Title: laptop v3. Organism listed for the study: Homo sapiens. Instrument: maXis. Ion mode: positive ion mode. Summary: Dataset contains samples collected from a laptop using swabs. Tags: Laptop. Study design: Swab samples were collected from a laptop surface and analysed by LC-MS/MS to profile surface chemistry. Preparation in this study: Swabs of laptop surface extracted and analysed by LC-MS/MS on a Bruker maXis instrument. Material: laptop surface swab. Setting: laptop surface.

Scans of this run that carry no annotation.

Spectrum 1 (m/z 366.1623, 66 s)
132.0020|587  157.0869|612  168.8711|599  183.0589|612  183.0979|999
183.1207|675  205.0459|662  207.0466|549  211.1121|612  233.0901|662
241.0193|575  241.0903|737  243.1023|775  251.1879|562  276.8730|637
291.0317|649  328.8776|575  349.1469|612

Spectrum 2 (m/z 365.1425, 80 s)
173.0883|272  181.0533|339  183.1025|999  184.0260|309  187.0595|297
191.0676|303  207.0570|297  209.0717|454  235.0679|357  241.1090|303
246.0806|309  249.0527|266  254.9014|272  281.1159|345  285.1224|309
288.1185|327  329.2096|279  345.2420|297

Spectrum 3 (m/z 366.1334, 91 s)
109.0356|295  134.0201|275  159.0368|280  183.0979|856  183.1369|255
184.0986|291  197.0616|270  202.9245|250  207.0658|530  209.0789|464
210.0589|301  211.0543|250  217.0734|260  243.1020|632  251.1595|372
252.1058|285  301.1107|250  366.1377|999

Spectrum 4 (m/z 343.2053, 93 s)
85.0694|51  104.9592|51  105.0331|162  106.0396|58  154.0958|61
165.0876|53  165.9895|66  169.0598|65  169.1400|66  181.0548|113
181.0798|120  183.0997|999  184.1032|105  184.1258|89  197.0394|52
201.0481|56  204.9691|57  227.1004|73

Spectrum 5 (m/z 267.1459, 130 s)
105.0327|723  106.0193|740  113.9612|895  134.0088|775  136.0397|861
145.0649|861  153.0610|792  158.9643|723  176.9872|758  181.0470|809
182.8037|809  192.0614|947  193.9979|758  223.0972|706  229.0767|844
238.8883|723  249.1434|999  251.0024|758

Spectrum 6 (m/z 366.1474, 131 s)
137.0621|716  168.0818|791  194.1420|904  195.0608|829  199.0852|829
205.0718|904  225.1091|735  234.0298|810  236.9866|697  251.0906|904
256.0363|754  281.1346|924  286.0200|999  297.0981|829  309.1414|697
321.1389|829  352.2530|791  364.2039|942

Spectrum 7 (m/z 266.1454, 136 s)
117.0706|423  136.9457|434  137.0690|489  151.0748|532  157.0447|532
159.1172|576  166.9800|423  175.0745|489  175.1113|423  201.0511|478
209.0690|521  213.9532|434  227.0317|500  234.9888|467  246.9205|608
249.1417|934  250.1053|597  266.1433|999

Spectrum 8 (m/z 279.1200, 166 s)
98.9744|999  125.0692|685  125.9372|673  148.0499|584  149.0248|606
157.1070|584  158.0705|561  159.0445|617  165.0942|628  193.0463|628
197.0284|662  211.0084|606  221.0866|931  231.0702|606  235.1047|707
263.0948|920  275.0400|584  277.0947|662

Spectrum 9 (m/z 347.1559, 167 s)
137.0612|186  153.0529|168  185.0821|220  211.0759|999  212.0846|224
213.0832|156  224.0830|168  225.0887|276  233.0983|193  235.0699|143
251.1014|181  252.1047|186  253.0927|351  257.0877|297  263.1010|163
265.1201|206  269.1490|156  275.1019|229

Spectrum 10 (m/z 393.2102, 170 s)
96.0565|68  105.0713|55  107.0535|61  118.0385|67  135.1157|56
136.0604|56  146.1828|59  151.0361|199  165.0736|63  167.0706|134
184.0583|57  190.8669|59  207.1039|103  209.0781|105  216.1164|56
291.0723|72  308.6691|58  393.2105|999

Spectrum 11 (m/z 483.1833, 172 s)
137.0581|121  138.0641|114  181.0432|104  221.0548|97  223.0830|73
251.1188|72  258.1435|73  267.1534|117  277.0916|72  281.1396|89
283.1444|140  284.1517|72  295.1919|76  297.0788|114  297.1128|80
299.1165|82  481.2552|165  483.1821|999

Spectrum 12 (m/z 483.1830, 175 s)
110.0636|85  137.0586|248  153.0533|265  161.0894|162  182.9565|97
237.1115|95  265.0509|123  265.0831|108  265.1458|132  267.1541|120
275.0801|86  281.1384|205  282.0515|88  282.0983|85  283.1514|109
297.1679|172  481.2667|400  483.1820|999

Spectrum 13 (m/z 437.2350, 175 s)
95.1311|56  106.0395|63  107.0534|97  124.0341|62  152.1322|69
160.0564|56  162.0676|61  168.0812|76  185.0901|66  221.0787|74
225.1083|60  235.0676|59  251.1267|81  265.1351|132  268.1548|76
269.1420|61  357.3947|60  437.2358|999

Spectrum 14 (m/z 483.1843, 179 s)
122.0335|77  129.0693|61  137.0603|206  138.0631|96  149.0530|59
184.0785|62  194.0731|128  195.0733|67  251.0701|59  255.1015|55
264.0651|63  265.0898|110  267.1549|57  297.1139|128  298.1095|70
481.2033|66  481.2623|999  483.1864|902

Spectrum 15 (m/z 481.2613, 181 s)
107.0473|163  123.0448|180  137.0587|494  138.0632|188  149.0626|159
159.0794|168  175.0759|159  184.0788|256  197.0851|190  211.0736|285
222.0688|223  225.0990|178  237.0869|163  265.0858|261  267.1588|287
271.0966|325  285.1153|201  481.2596|999

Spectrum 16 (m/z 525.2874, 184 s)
137.0583|66  151.0364|90  156.0519|62  159.0843|73  167.0700|79
174.0656|79  175.0761|107  181.0469|103  189.0902|73  219.0992|218
235.0831|66  253.0823|64  265.1446|62  267.1558|79  281.1313|187
283.1480|107  309.1304|71  525.2841|999

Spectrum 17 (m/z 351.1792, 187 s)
125.0586|80  149.0677|82  151.0384|127  154.0786|76  177.0850|77
201.0393|83  207.0662|150  207.1042|122  239.1249|125  250.1179|89
289.1355|82  293.1341|134  294.1339|79  331.1224|93  334.2111|92
349.1616|92  349.1986|153  351.1776|999

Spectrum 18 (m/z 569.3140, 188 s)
95.0517|79  131.0511|102  177.0531|121  181.0486|143  193.0489|110
198.1266|84  250.7218|100  253.1140|100  267.1678|100  269.1475|91
283.1616|100  307.1511|249  323.1457|148  325.1614|135  325.1922|137
337.1190|112  369.2323|81  569.3139|999

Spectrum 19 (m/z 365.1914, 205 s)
118.0384|333  137.0585|481  151.0647|351  153.0237|339  161.0162|376
163.1325|506  165.0697|506  167.0661|598  193.1343|358  207.0894|364
210.0673|401  215.0652|327  221.1230|327  277.1341|358  295.1435|407
349.1960|999  363.1779|481  365.1906|993

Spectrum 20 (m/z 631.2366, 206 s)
123.0453|103  151.0390|207  161.0574|88  167.0689|104  177.0598|88
181.0496|180  183.0614|90  209.0792|116  222.0762|87  265.0823|139
277.0822|98  281.0973|91  297.0841|96  309.1628|106  313.1567|119
351.1702|203  443.1257|98  631.2382|999

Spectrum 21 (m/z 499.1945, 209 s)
90.0046|45  107.0482|58  123.0408|67  139.0385|39  147.1125|57
151.0372|120  153.0607|63  209.0625|42  265.0811|47  267.1615|50
271.0839|57  295.0781|55  300.1698|41  313.0587|51  415.6851|39
491.2036|41  497.2642|87  499.1918|999

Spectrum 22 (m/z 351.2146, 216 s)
115.0484|59  129.0663|65  133.0349|57  137.0550|66  163.1074|69
167.0688|93  195.1016|58  235.0857|65  249.1390|58  251.1272|136
267.0623|58  272.1063|61  309.0258|58  333.1975|164  335.1239|65
349.1572|90  349.1957|254  351.2122|999

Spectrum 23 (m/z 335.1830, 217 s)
105.0706|213  110.0387|146  113.0924|130  137.0639|148  139.0595|133
151.0380|135  159.0770|133  165.0769|130  172.0696|141  181.0708|143
189.1129|143  204.0904|153  210.0186|141  219.0996|148  221.0760|143
235.0862|130  287.0933|156  335.1827|999

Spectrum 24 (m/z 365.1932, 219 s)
97.0668|133  103.0491|118  123.0434|186  140.8710|118  151.0330|118
167.0727|184  181.0510|118  183.0854|122  198.1156|139  207.1156|124
228.0365|129  251.1275|352  307.1517|184  347.1855|180  349.1960|156
363.1787|146  363.2165|300  365.1920|999

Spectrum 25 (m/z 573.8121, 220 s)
163.0729|398  181.0499|448  184.0736|999  205.0519|303  291.1512|340
305.1315|344  307.1561|315  309.1630|460  311.1318|377  331.1214|303
349.1552|328  349.7244|290  351.1679|377  351.2195|286  409.1634|290
474.7457|746  475.2464|477  571.3492|444

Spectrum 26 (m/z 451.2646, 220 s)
109.0648|178  119.1083|162  165.0800|158  175.0798|215  181.0508|164
197.0550|182  208.1299|135  208.8592|138  252.1277|155  307.1866|184
337.1671|153  351.2090|160  389.1806|166  391.3274|146  433.2533|271
435.2694|200  449.2467|282  451.2624|999

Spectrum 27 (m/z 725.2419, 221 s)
117.0721|197  131.0480|165  131.0845|262  133.1010|216  143.0903|159
151.0334|294  154.0800|150  155.0822|222  163.0769|150  183.1155|142
184.0766|207  239.0928|138  383.1442|171  393.2269|138  425.2359|167
605.2975|186  723.2556|193  725.2403|999

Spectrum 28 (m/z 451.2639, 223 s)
137.0597|93  155.0352|122  171.1225|90  191.1026|90  239.1340|122
263.1235|113  309.1858|104  319.1534|87  375.2086|101  394.2251|89
433.2136|111  433.2569|122  435.2643|101  435.2695|202  435.3171|114
436.2727|125  449.2517|251  451.2645|999

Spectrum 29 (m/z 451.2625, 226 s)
120.0889|95  146.1061|82  163.1124|118  172.1166|85  249.1483|96
251.1269|89  277.0816|81  333.1695|140  335.1702|107  337.1581|90
375.2736|85  393.2118|95  433.2170|143  433.2560|181  435.2688|217
436.2668|108  449.2555|225  451.2635|999

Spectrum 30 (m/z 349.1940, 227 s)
107.0515|205  132.0569|149  157.0994|147  165.1146|128  167.0741|154
173.0648|140  174.0666|149  178.0918|142  187.1251|135  220.1339|144
233.1604|128  235.0954|183  240.0480|135  274.0153|140  307.1829|132
333.2025|156  347.1873|277  349.1961|999
